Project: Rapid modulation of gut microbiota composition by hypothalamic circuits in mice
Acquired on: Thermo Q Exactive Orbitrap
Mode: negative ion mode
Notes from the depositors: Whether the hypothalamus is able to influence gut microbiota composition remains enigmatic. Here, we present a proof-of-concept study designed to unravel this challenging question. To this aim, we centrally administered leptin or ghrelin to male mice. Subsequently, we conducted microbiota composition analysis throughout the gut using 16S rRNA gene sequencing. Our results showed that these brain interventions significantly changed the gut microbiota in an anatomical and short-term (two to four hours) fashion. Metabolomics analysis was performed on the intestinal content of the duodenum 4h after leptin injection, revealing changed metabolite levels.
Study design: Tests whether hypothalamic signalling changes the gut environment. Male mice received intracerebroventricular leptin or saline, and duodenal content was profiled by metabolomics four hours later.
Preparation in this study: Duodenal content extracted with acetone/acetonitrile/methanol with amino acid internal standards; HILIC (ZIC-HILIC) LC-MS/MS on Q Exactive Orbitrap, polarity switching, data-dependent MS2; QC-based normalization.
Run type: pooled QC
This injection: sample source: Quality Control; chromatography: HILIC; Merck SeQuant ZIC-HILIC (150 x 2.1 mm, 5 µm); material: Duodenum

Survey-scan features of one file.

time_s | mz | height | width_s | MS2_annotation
80 | 172.0991 | 3.1e7 | 10 |
80 | 131.0726 | 1.0e7 | 10 |
80 | 61.9883 | 8.9e6 | 23 |
80 | 103.0412 | 8.1e6 | 10 |
80 | 83.0256 | 3.6e6 | 10 |
80 | 187.0985 | 2.5e6 | 10 |
80 | 96.9610 | 1.0e6 | 10 |
83 | 91.0044 | 7.3e7 | 19 |
83 | 158.0834 | 6.0e6 | 10 |
83 | 145.0518 | 1.6e6 | 16 |
83 | 375.2755 | 1.4e6 | 13 |
83 | 293.1790 | 1.4e6 | 19 |
83 | 161.0830 | 1.1e6 | 10 |
87 | 465.3044 | 1.8e7 | 10 |
87 | 190.0553 | 1.1e7 | 13 |
87 | 202.1093 | 4.1e6 | 10 |
90 | 112.9870 | 2.1e8 | 13 |
90 | 206.0135 | 1.7e7 | 10 |
90 | 68.9958 | 1.2e7 | 13 |
90 | 89.0226 | 6.1e6 | 10 |
90 | 124.9563 | 4.2e6 | 13 |
90 | 178.0519 | 2.8e6 | 16 |
90 | 230.9975 | 2.1e6 | 13 |
90 | 176.0396 | 1.1e6 | 13 |
90 | 296.9814 | 1.0e6 | 13 |
93 | 385.2236 | 2.7e7 | 10 |
93 | 135.9722 | 2.3e7 | 23 |
93 | 273.0202 | 1.4e7 | 16 |
93 | 130.0522 | 1.2e7 | 10 |
93 | 135.0312 | 8.6e6 | 16 |
93 | 91.0292 | 4.9e6 | 13 |
93 | 131.0362 | 4.9e6 | 13 |
93 | 453.2858 | 4.6e6 | 10 | C25H41O7-
93 | 217.0657 | 4.3e6 | 13 | C8H13N2O3S-
93 | 89.0281 | 3.0e6 | 13 |
93 | 255.0098 | 1.9e6 | 16 |
93 | 372.1855 | 1.6e6 | 19 |
93 | 407.2806 | 1.4e6 | 10 |
96 | 115.0413 | 2.9e6 | 13 |
96 | 129.0207 | 2.4e6 | 26 |
